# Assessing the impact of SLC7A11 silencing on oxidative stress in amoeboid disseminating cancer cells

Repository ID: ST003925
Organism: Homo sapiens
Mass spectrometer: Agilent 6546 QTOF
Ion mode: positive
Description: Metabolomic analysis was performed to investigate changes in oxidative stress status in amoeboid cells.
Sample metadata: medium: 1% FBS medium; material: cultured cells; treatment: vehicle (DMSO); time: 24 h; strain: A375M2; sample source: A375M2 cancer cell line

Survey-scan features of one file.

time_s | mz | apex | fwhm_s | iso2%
140 | 956.715 | 1.6e4 | 76 | -
140 | 354.859 | 5.8e3 | 80 | -
142 | 764.786 | 2.9e4 | 78 | -
142 | 1330.634 | 6.8e3 | 7 | -
142 | 1336.634 | 5.8e3 | 37 | -
144 | 396.896 | 3.1e4 | 79 | -
145 | 1138.691 | 1.3e4 | 50 | 18
145 | 770.801 | 9.5e3 | 45 | -
145 | 766.766 | 5.5e3 | 46 | -
146 | 406.852 | 2.5e4 | 60 | -
146 | 1298.706 | 5.3e3 | 9 | -
147 | 394.872 | 9.2e3 | 54 | -
147 | 750.794 | 5.5e3 | 32 | -
148 | 1330.619 | 7.2e3 | 54 | -
148 | 1490.598 | 4.9e3 | 9 | -
149 | 594.839 | 9.8e3 | 33 | -
150 | 1144.704 | 5.0e3 | 27 | -
151 | 1132.701 | 6.3e3 | 7 | -
151 | 942.729 | 5.1e3 | 73 | -
152 | 196.916 | 1.3e4 | 59 | -
154 | 391.883 | 9.0e3 | 78 | -
155 | 230.889 | 1.2e4 | 42 | -
155 | 962.729 | 1.2e4 | 46 | -
155 | 212.878 | 9.3e3 | 47 | -
156 | 214.926 | 1.7e4 | 15 | -
156 | 786.768 | 1.2e4 | 29 | -
156 | 626.768 | 5.6e3 | 22 | -
157 | 610.806 | 1.3e4 | 26 | -
157 | 410.816 | 8.3e3 | 34 | -
157 | 590.803 | 6.0e3 | 47 | -
157 | 808.748 | 5.7e3 | 16 | -
157 | 444.799 | 5.6e3 | 31 | -
158 | 780.753 | 1.9e4 | 43 | -
158 | 604.790 | 1.8e4 | 31 | -
158 | 1154.657 | 8.1e3 | 46 | -
159 | 428.827 | 3.0e4 | 32 | -
159 | 202.923 | 1.4e4 | 34 | -
159 | 418.878 | 1.0e4 | 23 | -
159 | 978.696 | 7.9e3 | 35 | -
159 | 434.843 | 7.7e3 | 17 | -
159 | 1160.673 | 6.3e3 | 37 | -
159 | 984.713 | 6.0e3 | 29 | -
160 | 236.899 | 1.1e4 | 22 | -
160 | 246.933 | 6.8e3 | 45 | -
160 | 394.849 | 6.6e3 | 32 | -
160 | 278.905 | 5.2e3 | 28 | -
160 | 792.786 | 4.8e3 | 21 | -
161 | 203.222 | 2.7e4 | 9 | -
161 | 218.910 | 5.4e3 | 38 | -
162 | 394.839 | 9.4e3 | 6 | -
162 | 197.923 | 8.3e3 | 6 | -
162 | 413.849 | 6.8e3 | 6 | -
162 | 414.848 | 6.2e3 | 17 | -
162 | 118.946 | 6.2e3 | 13 | -
162 | 589.814 | 4.9e3 | 8 | -
162 | 802.720 | 4.9e3 | 7 | -
163 | 356.892 | 3.2e4 | 8 | 19
163 | 551.867 | 1.0e4 | 7 | -
163 | 305.895 | 6.3e3 | 5 | -
163 | 109.942 | 6.0e3 | 18 | -
163 | 750.799 | 5.6e3 | 24 | -
163 | 616.807 | 5.6e3 | 8 | -
163 | 492.842 | 5.5e3 | 4 | -
164 | 418.865 | 1.0e4 | 10 | -
164 | 338.881 | 1.0e4 | 10 | -
164 | 770.777 | 9.1e3 | 6 | -
164 | 386.886 | 6.4e3 | 9 | -
164 | 378.874 | 6.3e3 | 11 | -
164 | 277.916 | 5.4e3 | 10 | -
164 | 750.790 | 5.4e3 | 9 | -
164 | 504.823 | 4.9e3 | 6 | -
165 | 146.164 | 3.2e4 | 13 | -
165 | 594.807 | 2.1e4 | 8 | 60
165 | 162.919 | 1.3e4 | 13 | -
165 | 484.852 | 1.2e4 | 7 | -
165 | 385.887 | 1.2e4 | 7 | -
165 | 573.835 | 1.1e4 | 7 | -
165 | 485.851 | 1.0e4 | 5 | -
165 | 584.815 | 9.7e3 | 5 | -
165 | 772.763 | 8.4e3 | 6 | -
165 | 286.920 | 8.0e3 | 11 | -
165 | 208.935 | 7.1e3 | 12 | -
165 | 150.918 | 7.1e3 | 11 | -
165 | 771.768 | 6.9e3 | 7 | -
165 | 794.734 | 6.6e3 | 8 | -
165 | 583.818 | 6.1e3 | 6 | -
165 | 792.753 | 5.0e3 | 8 | -
165 | 420.852 | 4.9e3 | 14 | -
166 | 595.803 | 1.5e4 | 8 | -
166 | 298.904 | 1.5e4 | 10 | -
166 | 244.945 | 1.2e4 | 12 | -
166 | 149.952 | 8.6e3 | 12 | -
166 | 289.898 | 8.6e3 | 12 | -
166 | 792.743 | 7.8e3 | 6 | -
166 | 258.916 | 7.7e3 | 11 | -
166 | 398.371 | 7.3e3 | 10 | -
166 | 404.861 | 7.2e3 | 12 | -
166 | 616.775 | 6.8e3 | 10 | -
166 | 289.401 | 6.1e3 | 10 | -
166 | 595.304 | 5.8e3 | 7 | -
